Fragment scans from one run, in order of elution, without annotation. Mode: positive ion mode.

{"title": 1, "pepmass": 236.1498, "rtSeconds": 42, "peakList": [
  {"mass": 84.044, "relInt": 9},
  {"mass": 84.078, "relInt": 9},
  {"mass": 84.960, "relInt": 8},
  {"mass": 98.973, "relInt": 10},
  {"mass": 110.073, "relInt": 5},
  {"mass": 110.974, "relInt": 7},
  {"mass": 118.920, "relInt": 6},
  {"mass": 130.086, "relInt": 6},
  {"mass": 136.063, "relInt": 8},
  {"mass": 136.930, "relInt": 11},
  {"mass": 138.055, "relInt": 7},
  {"mass": 144.101, "relInt": 11},
  {"mass": 150.981, "relInt": 4},
  {"mass": 154.942, "relInt": 4},
  {"mass": 168.992, "relInt": 5},
  {"mass": 178.067, "relInt": 4},
  {"mass": 205.015, "relInt": 5},
  {"mass": 236.150, "relInt": 100}
]}

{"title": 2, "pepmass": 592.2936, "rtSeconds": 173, "peakList": [
  {"mass": 105.066, "relInt": 16},
  {"mass": 173.130, "relInt": 21},
  {"mass": 177.086, "relInt": 25},
  {"mass": 181.062, "relInt": 8},
  {"mass": 187.143, "relInt": 7},
  {"mass": 198.087, "relInt": 8},
  {"mass": 199.072, "relInt": 13},
  {"mass": 201.124, "relInt": 12},
  {"mass": 215.140, "relInt": 14},
  {"mass": 216.098, "relInt": 90},
  {"mass": 217.102, "relInt": 10},
  {"mass": 268.092, "relInt": 15},
  {"mass": 285.121, "relInt": 100},
  {"mass": 286.119, "relInt": 18},
  {"mass": 302.172, "relInt": 15},
  {"mass": 303.132, "relInt": 64},
  {"mass": 398.204, "relInt": 26},
  {"mass": 517.266, "relInt": 7}
]}

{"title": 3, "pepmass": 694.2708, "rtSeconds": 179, "peakList": [
  {"mass": 104.053, "relInt": 14},
  {"mass": 201.124, "relInt": 43},
  {"mass": 220.093, "relInt": 21},
  {"mass": 229.119, "relInt": 100},
  {"mass": 230.078, "relInt": 14},
  {"mass": 230.121, "relInt": 12},
  {"mass": 247.075, "relInt": 21},
  {"mass": 300.084, "relInt": 14},
  {"mass": 318.094, "relInt": 21},
  {"mass": 335.120, "relInt": 14},
  {"mass": 358.108, "relInt": 12},
  {"mass": 361.116, "relInt": 16},
  {"mass": 431.125, "relInt": 14},
  {"mass": 448.149, "relInt": 12},
  {"mass": 449.135, "relInt": 13},
  {"mass": 466.162, "relInt": 26},
  {"mass": 475.184, "relInt": 17},
  {"mass": 694.271, "relInt": 27}
]}

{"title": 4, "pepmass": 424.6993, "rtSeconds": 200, "peakList": [
  {"mass": 103.054, "relInt": 4},
  {"mass": 110.071, "relInt": 4},
  {"mass": 120.080, "relInt": 100},
  {"mass": 121.084, "relInt": 11},
  {"mass": 127.049, "relInt": 4},
  {"mass": 129.102, "relInt": 4},
  {"mass": 136.075, "relInt": 5},
  {"mass": 140.082, "relInt": 3},
  {"mass": 158.092, "relInt": 5},
  {"mass": 166.086, "relInt": 7},
  {"mass": 173.056, "relInt": 5},
  {"mass": 175.119, "relInt": 9},
  {"mass": 191.119, "relInt": 11},
  {"mass": 212.139, "relInt": 3},
  {"mass": 255.145, "relInt": 19},
  {"mass": 272.172, "relInt": 6},
  {"mass": 288.084, "relInt": 7},
  {"mass": 343.209, "relInt": 13}
]}

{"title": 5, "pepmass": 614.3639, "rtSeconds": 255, "peakList": [
  {"mass": 86.096, "relInt": 75},
  {"mass": 173.129, "relInt": 25},
  {"mass": 199.181, "relInt": 96},
  {"mass": 200.184, "relInt": 16},
  {"mass": 201.125, "relInt": 19},
  {"mass": 215.139, "relInt": 13},
  {"mass": 227.176, "relInt": 71},
  {"mass": 258.146, "relInt": 13},
  {"mass": 276.157, "relInt": 13},
  {"mass": 282.109, "relInt": 18},
  {"mass": 296.198, "relInt": 58},
  {"mass": 300.120, "relInt": 100},
  {"mass": 301.122, "relInt": 16},
  {"mass": 314.208, "relInt": 38},
  {"mass": 385.209, "relInt": 39},
  {"mass": 389.240, "relInt": 19},
  {"mass": 413.204, "relInt": 55},
  {"mass": 526.288, "relInt": 15}
]}

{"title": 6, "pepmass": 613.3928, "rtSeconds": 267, "peakList": [
  {"mass": 86.096, "relInt": 14},
  {"mass": 169.098, "relInt": 4},
  {"mass": 173.129, "relInt": 36},
  {"mass": 174.132, "relInt": 4},
  {"mass": 199.181, "relInt": 6},
  {"mass": 201.124, "relInt": 62},
  {"mass": 202.127, "relInt": 8},
  {"mass": 227.176, "relInt": 5},
  {"mass": 229.155, "relInt": 100},
  {"mass": 230.158, "relInt": 14},
  {"mass": 269.187, "relInt": 3},
  {"mass": 296.198, "relInt": 5},
  {"mass": 300.119, "relInt": 4},
  {"mass": 300.192, "relInt": 11},
  {"mass": 314.208, "relInt": 43},
  {"mass": 315.211, "relInt": 8},
  {"mass": 385.245, "relInt": 10},
  {"mass": 413.204, "relInt": 3}
]}

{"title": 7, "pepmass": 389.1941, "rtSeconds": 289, "peakList": [
  {"mass": 86.095, "relInt": 18},
  {"mass": 104.105, "relInt": 8},
  {"mass": 107.050, "relInt": 8},
  {"mass": 110.071, "relInt": 11},
  {"mass": 117.069, "relInt": 8},
  {"mass": 120.081, "relInt": 8},
  {"mass": 122.101, "relInt": 9},
  {"mass": 127.032, "relInt": 8},
  {"mass": 129.104, "relInt": 11},
  {"mass": 137.043, "relInt": 8},
  {"mass": 157.103, "relInt": 13},
  {"mass": 184.073, "relInt": 13},
  {"mass": 205.130, "relInt": 15},
  {"mass": 213.133, "relInt": 8},
  {"mass": 373.197, "relInt": 25},
  {"mass": 373.234, "relInt": 14},
  {"mass": 374.231, "relInt": 9},
  {"mass": 389.195, "relInt": 100}
]}

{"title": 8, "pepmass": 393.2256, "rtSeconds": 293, "peakList": [
  {"mass": 84.078, "relInt": 2},
  {"mass": 105.069, "relInt": 3},
  {"mass": 107.084, "relInt": 2},
  {"mass": 119.085, "relInt": 2},
  {"mass": 129.068, "relInt": 2},
  {"mass": 131.087, "relInt": 2},
  {"mass": 133.065, "relInt": 3},
  {"mass": 145.101, "relInt": 2},
  {"mass": 147.113, "relInt": 2},
  {"mass": 157.100, "relInt": 2},
  {"mass": 184.073, "relInt": 3},
  {"mass": 205.131, "relInt": 4},
  {"mass": 209.116, "relInt": 3},
  {"mass": 249.112, "relInt": 2},
  {"mass": 373.198, "relInt": 4},
  {"mass": 391.211, "relInt": 53},
  {"mass": 391.245, "relInt": 46},
  {"mass": 393.226, "relInt": 100}
]}

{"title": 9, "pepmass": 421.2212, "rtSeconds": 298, "peakList": [
  {"mass": 85.026, "relInt": 4},
  {"mass": 93.068, "relInt": 2},
  {"mass": 105.068, "relInt": 2},
  {"mass": 110.071, "relInt": 3},
  {"mass": 117.073, "relInt": 2},
  {"mass": 157.099, "relInt": 3},
  {"mass": 161.096, "relInt": 2},
  {"mass": 184.072, "relInt": 6},
  {"mass": 185.093, "relInt": 2},
  {"mass": 197.077, "relInt": 2},
  {"mass": 209.083, "relInt": 2},
  {"mass": 247.098, "relInt": 2},
  {"mass": 295.120, "relInt": 5},
  {"mass": 403.213, "relInt": 2},
  {"mass": 404.217, "relInt": 2},
  {"mass": 419.206, "relInt": 11},
  {"mass": 419.240, "relInt": 29},
  {"mass": 421.220, "relInt": 100}
]}

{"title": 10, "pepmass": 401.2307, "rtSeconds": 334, "peakList": [
  {"mass": 84.080, "relInt": 3},
  {"mass": 91.053, "relInt": 2},
  {"mass": 105.068, "relInt": 4},
  {"mass": 117.068, "relInt": 3},
  {"mass": 129.070, "relInt": 3},
  {"mass": 131.085, "relInt": 5},
  {"mass": 145.101, "relInt": 3},
  {"mass": 147.116, "relInt": 3},
  {"mass": 157.104, "relInt": 2},
  {"mass": 159.115, "relInt": 3},
  {"mass": 173.131, "relInt": 4},
  {"mass": 183.117, "relInt": 4},
  {"mass": 185.130, "relInt": 3},
  {"mass": 213.165, "relInt": 3},
  {"mass": 383.219, "relInt": 5},
  {"mass": 385.236, "relInt": 3},
  {"mass": 399.214, "relInt": 7},
  {"mass": 401.229, "relInt": 100}
]}

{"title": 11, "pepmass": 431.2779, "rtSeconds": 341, "peakList": [
  {"mass": 429.261, "relInt": 21},
  {"mass": 431.277, "relInt": 100}
]}

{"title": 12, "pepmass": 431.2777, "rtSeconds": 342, "peakList": [
  {"mass": 429.261, "relInt": 46},
  {"mass": 431.277, "relInt": 100}
]}

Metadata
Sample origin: Kyphosus hawaiiensis
Acquired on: maXis
Preparation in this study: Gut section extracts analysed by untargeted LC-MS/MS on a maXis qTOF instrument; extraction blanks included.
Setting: wild-caught
Material: gut (foregut or midgut)
Treatment: wild diet
Data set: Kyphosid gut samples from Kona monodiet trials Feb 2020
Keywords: fish, seaweed, digestion, metabolomics
